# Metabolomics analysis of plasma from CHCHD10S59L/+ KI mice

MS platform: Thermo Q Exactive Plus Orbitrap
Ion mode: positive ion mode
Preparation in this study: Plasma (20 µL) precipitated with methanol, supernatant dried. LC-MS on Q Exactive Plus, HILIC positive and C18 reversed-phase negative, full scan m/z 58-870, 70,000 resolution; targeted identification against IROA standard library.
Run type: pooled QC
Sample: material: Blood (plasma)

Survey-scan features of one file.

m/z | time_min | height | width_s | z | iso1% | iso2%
380.198 | 2.25 | 3.7e5 | 2 | - | - | -
183.113 | 2.26 | 1.7e6 | 11 | 1 | 11 | -
357.213 | 2.26 | 6.5e5 | 7 | - | - | -
185.165 | 2.26 | 4.2e5 | 5 | - | - | -
130.050 | 2.26 | 4.3e5 | 5 | - | - | -
109.102 | 2.27 | 1.6e6 | 11 | - | - | -
230.248 | 2.27 | 5.0e5 | 6 | - | - | -
385.355 | 2.27 | 4.7e5 | 9 | 1 | 38 | -
378.221 | 2.27 | 4.0e5 | 4 | - | - | -
363.211 | 2.28 | 2.2e6 | 7 | 1 | 26 | -
244.264 | 2.28 | 1.0e6 | 6 | 1 | 19 | -
151.112 | 2.28 | 7.2e5 | 6 | - | - | -
112.113 | 2.28 | 7.0e5 | 10 | - | - | -
469.253 | 2.28 | 5.7e5 | 6 | - | - | -
419.238 | 2.28 | 5.6e5 | 6 | - | - | -
105.071 | 2.29 | 5.2e5 | 11 | - | - | -
270.182 | 2.29 | 4.9e5 | 8 | - | - | -
223.998 | 2.29 | 3.8e5 | 3 | - | - | -
445.254 | 2.29 | 5.8e5 | 9 | 1 | 40 | -
138.995 | 2.29 | 5.7e5 | 11 | - | - | -
166.087 | 2.30 | 9.9e5 | 22 | - | - | -
363.184 | 2.30 | 7.3e5 | 4 | - | - | -
441.228 | 2.30 | 7.2e5 | 5 | 1 | 31 | -
123.100 | 2.30 | 5.5e5 | 3 | - | - | -
128.062 | 2.30 | 4.4e5 | 12 | - | - | -
154.078 | 2.30 | 3.3e5 | 3 | - | - | -
134.082 | 2.30 | 2.2e6 | 4 | - | - | -
180.066 | 2.30 | 2.0e6 | 12 | - | - | -
163.031 | 2.30 | 2.0e6 | 11 | - | - | -
165.011 | 2.30 | 1.3e6 | 11 | - | - | -
423.217 | 2.30 | 8.9e5 | 5 | - | - | -
182.063 | 2.30 | 7.1e5 | 11 | - | - | -
165.028 | 2.30 | 6.2e5 | 11 | - | - | -
404.210 | 2.30 | 5.5e5 | 6 | - | - | -
115.054 | 2.30 | 4.8e5 | 3 | - | - | -
527.404 | 2.30 | 4.1e5 | 5 | 2 | 91 | -
201.143 | 2.31 | 1.3e6 | 9 | - | - | -
136.022 | 2.31 | 3.9e5 | 2 | - | - | -
189.047 | 2.31 | 1.9e6 | 11 | 1 | 18 | 35
166.042 | 2.32 | 1.6e6 | 12 | 1 | 18 | 36
141.010 | 2.32 | 6.1e5 | 11 | - | - | -
167.008 | 2.32 | 5.1e5 | 7 | - | - | -
437.233 | 2.32 | 4.7e5 | 4 | - | - | -
373.196 | 2.32 | 4.5e5 | 3 | - | - | -
208.071 | 2.32 | 1.3e6 | 10 | - | - | -
259.166 | 2.32 | 1.2e6 | 5 | - | - | -
426.186 | 2.33 | 3.4e5 | 5 | - | - | -
403.206 | 2.33 | 2.4e6 | 6 | - | - | -
392.201 | 2.33 | 1.0e6 | 4 | - | - | -
378.165 | 2.33 | 9.7e5 | 6 | - | - | -
165.047 | 2.33 | 8.3e5 | 11 | - | - | -
130.159 | 2.33 | 4.3e5 | 16 | - | - | -
143.086 | 2.33 | 3.4e5 | 8 | - | - | -
379.195 | 2.33 | 1.6e6 | 9 | - | - | -
356.256 | 2.33 | 7.6e5 | 7 | 1 | 21 | -
120.081 | 2.33 | 3.4e5 | 13 | - | - | -
285.218 | 2.34 | 1.3e6 | 18 | - | - | -
254.187 | 2.34 | 8.7e5 | 12 | 1 | 16 | -
328.234 | 2.34 | 8.4e5 | 5 | - | - | -
465.217 | 2.34 | 4.8e5 | 4 | - | - | -
272.198 | 2.34 | 4.5e5 | 6 | - | - | -
172.097 | 2.34 | 3.4e5 | 5 | - | - | -
271.202 | 2.34 | 8.1e5 | 21 | - | - | -
172.206 | 2.34 | 6.0e5 | 9 | - | - | -
395.401 | 2.35 | 1.5e6 | 5 | 1 | 31 | -
393.205 | 2.35 | 3.4e5 | 4 | - | - | -
487.264 | 2.35 | 3.3e5 | 18 | - | - | -
293.096 | 2.36 | 4.9e5 | 6 | - | - | -
398.102 | 2.36 | 4.8e5 | 5 | - | - | -
469.231 | 2.36 | 3.6e5 | 3 | - | - | -
133.102 | 2.36 | 9.7e5 | 9 | - | - | -
438.094 | 2.36 | 3.8e5 | 3 | - | - | -
291.244 | 2.37 | 1.1e6 | 5 | 1 | 25 | -
287.197 | 2.37 | 8.2e5 | 4 | - | - | -
264.121 | 2.37 | 7.5e5 | 3 | - | - | -
304.301 | 2.37 | 5.1e5 | 3 | - | - | -
106.087 | 2.37 | 1.7e6 | 2 | 1 | 7 | -
468.228 | 2.37 | 1.2e6 | 3 | - | - | -
151.112 | 2.37 | 8.9e5 | 4 | - | - | -
228.124 | 2.37 | 6.7e5 | 4 | - | - | -
301.206 | 2.37 | 6.6e5 | 7 | 1 | 20 | -
168.139 | 2.37 | 8.7e5 | 9 | - | - | -
115.054 | 2.37 | 6.3e5 | 10 | - | - | -
179.107 | 2.37 | 5.4e5 | 5 | - | - | -
225.113 | 2.37 | 4.5e5 | 9 | - | - | -
302.306 | 2.37 | 4.5e5 | 4 | - | - | -
169.123 | 2.37 | 3.8e5 | 8 | - | - | -
470.224 | 2.37 | 3.8e5 | 3 | - | - | -
184.134 | 2.37 | 3.6e5 | 6 | - | - | -
361.196 | 2.38 | 2.4e6 | 5 | 1 | 20 | 5
264.109 | 2.38 | 2.0e6 | 5 | - | - | -
298.116 | 2.38 | 1.7e6 | 6 | - | - | -
230.139 | 2.38 | 1.4e6 | 8 | - | - | -
152.057 | 2.38 | 1.0e6 | 4 | - | - | -
196.134 | 2.38 | 1.0e6 | 9 | - | - | -
237.088 | 2.38 | 8.9e5 | 4 | 1 | 20 | -
219.077 | 2.38 | 8.5e5 | 4 | - | - | -
243.123 | 2.38 | 7.4e5 | 9 | - | - | -
271.050 | 2.38 | 5.6e5 | 3 | - | - | -
210.124 | 2.38 | 4.7e5 | 5 | - | - | -
